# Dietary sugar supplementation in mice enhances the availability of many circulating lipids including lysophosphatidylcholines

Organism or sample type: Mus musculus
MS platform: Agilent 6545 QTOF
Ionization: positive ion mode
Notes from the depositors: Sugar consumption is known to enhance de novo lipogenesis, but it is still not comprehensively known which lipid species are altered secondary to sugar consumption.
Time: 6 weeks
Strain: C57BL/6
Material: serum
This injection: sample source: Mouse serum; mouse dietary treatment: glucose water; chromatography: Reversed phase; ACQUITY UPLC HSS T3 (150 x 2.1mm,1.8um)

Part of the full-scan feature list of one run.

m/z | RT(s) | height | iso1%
515.4 | 1001 | 2.8e2 | -
819.6 | 1002 | 9.0e2 | -
898.6 | 1002 | 3.4e2 | -
876.6 | 1002 | 3.7e2 | -
747.6 | 1003 | 9.9e2 | -
982.5 | 1003 | 7.6e2 | -
621.5 | 1004 | 4.8e2 | -
893.5 | 1004 | 4.8e2 | -
843.6 | 1004 | 4.1e2 | -
1004.5 | 1004 | 8.2e2 | 43
668.6 | 1004 | 3.7e2 | -
832.6 | 1005 | 7.5e2 | -
807.1 | 1005 | 7.5e2 | -
983.5 | 1005 | 4.8e2 | -
891.5 | 1005 | 1.7e3 | 61
1026.5 | 1005 | 4.9e2 | 61
942.5 | 1006 | 4.8e2 | -
840.6 | 1009 | 9.6e2 | 83
484.4 | 1009 | 3.8e2 | -
440.4 | 1009 | 3.2e2 | -
792.5 | 1010 | 1.7e3 | -
797.6 | 1010 | 1.0e3 | -
805.5 | 1010 | 3.9e2 | -
607.5 | 1010 | 3.0e2 | -
990.4 | 1010 | 2.8e2 | -
724.6 | 1010 | 5.1e2 | -
849.6 | 1011 | 4.1e2 | -
808.6 | 1011 | 3.8e2 | -
946.5 | 1011 | 3.3e2 | -
788.6 | 1012 | 9.2e2 | 68
836.6 | 1012 | 3.6e2 | -
798.6 | 1012 | 3.5e2 | -
469.4 | 1012 | 3.2e2 | -
511.4 | 1013 | 3.8e2 | -
832.6 | 1013 | 1.7e3 | -
807.6 | 1014 | 5.6e2 | -
445.4 | 1014 | 3.7e2 | -
264.9 | 1014 | 4.4e2 | -
818.6 | 1015 | 1.0e3 | -
242.9 | 1016 | 8.9e2 | -
819.5 | 1016 | 3.4e2 | -
796.5 | 1017 | 1.2e3 | -
484.4 | 1018 | 3.8e2 | -
440.4 | 1019 | 3.1e2 | -
264.9 | 1019 | 4.8e2 | -
911.6 | 1020 | 1.8e3 | 59
889.6 | 1020 | 9.9e2 | 57
906.6 | 1020 | 1.2e3 | 49
933.5 | 1020 | 7.5e2 | 51
501.4 | 1020 | 4.2e2 | -
704.5 | 1021 | 4.0e2 | -
766.6 | 1021 | 8.9e2 | -
830.6 | 1021 | 3.5e2 | -
486.4 | 1022 | 8.6e2 | 43
304.3 | 1022 | 4.1e2 | -
795.5 | 1022 | 3.5e2 | -
766.6 | 1023 | 1.1e3 | -
1215.7 | 1023 | 5.3e2 | 83
370.4 | 1023 | 4.8e2 | -
346.3 | 1023 | 3.5e2 | -
818.6 | 1023 | 1.1e3 | 52
265.3 | 1023 | 8.3e2 | -
793.6 | 1023 | 7.3e2 | -
263.2 | 1023 | 5.9e2 | -
556.5 | 1024 | 6.5e2 | -
924.3 | 1024 | 6.1e2 | -
563.6 | 1024 | 5.4e2 | -
247.2 | 1024 | 5.0e2 | -
1199.8 | 1024 | 4.2e2 | 82
822.6 | 1024 | 3.1e2 | -
742.6 | 1024 | 1.7e3 | 41
732.6 | 1024 | 1.4e3 | -
369.4 | 1024 | 1.1e3 | -
718.6 | 1024 | 9.8e2 | 43
925.3 | 1024 | 7.4e2 | 60
597.5 | 1024 | 5.7e2 | -
686.6 | 1024 | 5.4e2 | -
828.6 | 1024 | 3.8e2 | -
660.5 | 1024 | 3.2e2 | -
805.5 | 1024 | 2.8e2 | -
832.6 | 1025 | 1.3e3 | -
592.6 | 1025 | 9.6e2 | 56
798.6 | 1025 | 5.7e2 | -
530.4 | 1025 | 4.3e2 | -
831.6 | 1025 | 3.5e2 | -
744.6 | 1025 | 5.9e2 | -
509.5 | 1025 | 4.6e2 | -
936.6 | 1025 | 3.1e2 | -
820.6 | 1026 | 3.2e2 | -
832.6 | 1027 | 1.4e3 | -
878.6 | 1027 | 1.1e3 | 53
1054.5 | 1027 | 7.5e2 | 51
184.1 | 1027 | 7.5e2 | -
391.3 | 1027 | 3.4e2 | -
816.6 | 1027 | 1.6e3 | 60
857.1 | 1027 | 1.5e3 | -
892.7 | 1027 | 1.5e3 | 56
780.6 | 1027 | 1.4e3 | 50
777.6 | 1027 | 7.7e2 | -
776.6 | 1027 | 6.9e2 | -
